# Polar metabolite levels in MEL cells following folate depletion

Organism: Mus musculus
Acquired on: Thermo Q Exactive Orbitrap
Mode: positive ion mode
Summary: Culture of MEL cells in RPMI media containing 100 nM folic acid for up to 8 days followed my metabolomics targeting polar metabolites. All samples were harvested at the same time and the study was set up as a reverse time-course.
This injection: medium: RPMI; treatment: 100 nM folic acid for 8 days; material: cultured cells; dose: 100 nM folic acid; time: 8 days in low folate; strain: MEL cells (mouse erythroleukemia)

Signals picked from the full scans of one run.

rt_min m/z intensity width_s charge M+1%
14.67 74.096 5.2e6 7 - -
14.82 74.096 4.9e6 7 - -
14.92 74.096 5.3e6 14 - -
15.50 74.096 5.0e6 8 - -
15.50 152.047 9.1e5 430 - -
15.55 139.123 1.2e6 128 - -
15.62 74.096 4.7e6 6 - -
15.77 74.096 4.8e6 6 - -
15.85 74.096 4.9e6 5 - -
15.87 74.096 4.7e6 5 - -
15.95 74.096 4.4e6 5 - -
16.07 74.096 4.9e6 11 - -
16.23 74.096 4.7e6 8 - -
16.33 74.096 4.8e6 11 - -
16.33 118.086 3.9e6 146 - -
16.33 146.165 3.9e6 50 - -
16.45 74.096 4.6e6 8 - -
16.78 74.096 4.6e6 8 - -
16.90 74.096 4.4e6 11 - -
16.98 139.123 1.2e6 50 - -
17.13 74.096 4.1e6 6 - -
17.26 74.096 4.7e6 11 - -
17.33 152.047 8.6e5 63 - -
17.41 74.096 5.1e6 6 - -
17.41 118.086 3.8e6 119 - -
17.53 74.096 4.4e6 11 - -
17.58 74.096 3.8e6 5 - -
17.66 74.096 4.5e6 8 - -
17.66 139.123 1.1e6 127 - -
17.99 74.096 4.1e6 12 - -
18.04 74.096 4.6e6 6 - -
18.14 74.096 4.1e6 8 - -
18.19 74.096 4.1e6 6 - -
18.29 74.096 4.1e6 6 - -
18.34 74.096 4.1e6 11 - -
18.64 74.096 3.6e6 6 - -
18.82 128.953 5.0e7 6 - -
18.86 74.096 4.6e6 54 - -
18.91 168.946 2.4e7 7 - -
18.91 128.947 7.9e5 16 - -
18.98 128.948 1.4e6 11 - -
19.08 168.946 4.4e7 10 1 1
19.08 128.949 1.7e6 11 - -
19.08 274.935 1.3e6 34 - -
19.08 884.793 1.3e6 23 1 13
19.08 236.921 1.1e6 31 - -
19.08 610.864 1.1e6 27 1 10
19.08 694.847 1.1e6 26 - -
19.08 539.847 1.0e6 21 - -
19.08 435.855 8.1e5 25 - -
19.10 601.847 1.2e6 23 - -
19.10 853.793 8.5e5 23 1 21
19.15 782.774 1.9e6 26 - -
19.15 822.793 1.9e6 26 - -
19.15 685.828 1.5e6 24 - -
19.15 764.737 1.3e6 24 - -
19.15 707.810 1.2e6 23 - -
19.15 844.774 1.1e6 24 - -
19.15 864.784 9.7e5 21 - -
19.15 634.819 8.5e5 21 - -
19.15 464.882 5.5e6 26 - -
19.17 128.953 2.3e8 31 1 1
19.17 234.917 8.9e7 31 1 2
19.17 274.910 6.4e7 28 1 3
19.17 340.881 3.7e7 27 1 4
19.17 318.899 2.2e7 28 1 3
19.17 380.874 2.2e7 26 1 4
19.17 446.846 1.8e7 26 1 5
19.17 296.918 1.3e7 30 - -
19.17 402.882 1.2e7 27 - -
19.17 424.864 1.2e7 26 1 6
19.17 486.838 8.9e6 25 1 6
19.17 552.810 8.8e6 26 1 6
19.17 486.864 6.6e6 26 1 6
19.17 526.883 5.7e6 27 - -
19.17 252.928 5.6e6 28 1 3
19.17 508.846 5.5e6 25 1 8
19.17 570.846 5.4e6 27 1 10
19.17 530.828 5.3e6 24 - -
19.17 208.938 5.0e6 31 - -
19.17 592.828 4.8e6 26 - -
19.17 654.828 4.8e6 26 1 9
19.17 614.810 4.3e6 26 - -
19.17 632.846 4.2e6 26 1 9
19.17 636.792 4.2e6 26 1 6
19.17 548.865 4.0e6 24 - -
19.17 676.810 3.7e6 26 - -
19.17 716.829 3.3e6 24 1 11
19.17 698.792 3.3e6 26 1 8
19.17 658.774 3.3e6 26 1 9
19.17 738.811 2.9e6 24 1 12
19.17 592.802 2.7e6 26 - -
19.17 358.918 2.3e6 30 - -
19.17 720.774 2.1e6 24 - -
19.17 212.936 1.9e6 31 - -
19.17 800.811 1.8e6 24 1 11
19.17 314.902 1.6e6 27 - -
19.17 760.792 1.5e6 21 1 10
19.17 643.837 1.5e6 24 - -
19.17 696.820 1.5e6 20 - -
19.17 804.757 1.4e6 24 - -
19.17 612.837 1.4e6 24 - -
19.17 623.828 1.4e6 21 - -
19.17 769.810 1.4e6 21 1 19
19.17 674.837 1.3e6 23 - -
19.17 780.802 1.3e6 21 - -
19.17 811.802 1.2e6 21 1 18
19.17 698.765 1.2e6 24 - -
19.17 665.820 1.2e6 26 1 11
19.17 590.856 1.1e6 17 - -
19.17 826.738 1.1e6 21 - -
19.17 928.757 1.0e6 24 - -
19.17 749.801 9.6e5 24 - -
19.17 541.819 9.4e5 21 - -
19.17 791.792 9.3e5 18 - -
19.17 758.819 8.9e5 21 - -
19.17 497.855 8.9e5 22 - -
19.17 742.756 8.6e5 26 - -
19.17 718.802 8.4e5 20 - -
19.17 550.837 8.0e5 24 - -
19.17 561.828 7.8e5 17 - -
19.20 380.899 5.5e6 28 - -
19.20 727.820 1.4e6 21 - -
19.20 833.784 8.4e5 21 1 22
19.22 358.892 2.0e6 26 1 6
19.22 906.775 1.7e6 24 - -
19.22 581.837 1.2e6 23 - -
19.22 528.855 9.6e5 16 - -
19.24 559.855 1.1e6 23 - -
19.27 128.958 1.4e6 11 - -
19.31 128.948 1.4e6 7 - -
19.38 128.959 1.1e6 19 - -
19.58 356.856 8.8e5 11 1 4
19.60 250.891 3.8e6 12 1 2
19.60 290.884 1.8e6 12 1 2
19.60 334.874 8.4e5 10 1 3
19.62 184.920 3.5e6 12 1 1
19.65 144.927 1.9e7 15 1 1
19.67 74.096 3.3e6 4 - -
19.67 306.858 8.6e5 8 1 3
19.70 266.865 2.4e6 10 1 2
19.72 200.894 2.9e6 13 1 1
19.72 78.956 2.8e6 17 - -
19.77 176.875 1.9e7 6 - -
19.77 118.086 2.6e6 43 - -
19.77 282.839 2.5e6 12 1 3
19.77 96.928 8.9e5 7 - -
19.80 160.901 2.1e7 25 1 1
19.82 216.868 4.0e6 23 1 1
19.82 260.857 1.0e6 21 1 2
19.84 176.875 4.2e7 6 - -
19.87 298.813 4.2e6 20 1 3
19.87 398.769 9.0e5 20 - -
19.87 354.780 8.9e5 19 1 4
19.89 360.814 9.2e5 21 1 3
19.92 138.919 8.4e5 28 - -
19.94 370.753 9.3e5 19 - -
19.94 276.831 3.9e6 21 - -
19.96 94.930 1.1e7 12 - -
19.96 232.841 4.4e6 23 - -
19.96 376.787 2.6e6 20 1 4
19.96 316.785 1.6e6 20 - -
19.96 338.831 1.4e6 22 - -
19.97 314.787 4.6e6 20 - -
19.97 476.744 1.1e6 18 1 5
19.99 178.873 1.1e7 25 - -
19.99 96.928 1.5e6 13 - -
20.01 234.840 1.3e6 23 - -
20.01 414.743 1.1e6 19 1 5
20.01 278.829 1.1e6 22 - -
20.01 180.871 8.5e5 23 - -
20.06 94.930 1.0e7 6 - -
20.06 118.086 3.3e6 16 - -
20.06 250.051 1.3e6 3 1 5
20.28 176.875 9.9e6 6 - -
20.38 74.097 2.7e6 6 - -
20.41 74.096 7.7e6 11 - -
20.43 160.901 1.6e6 11 - -
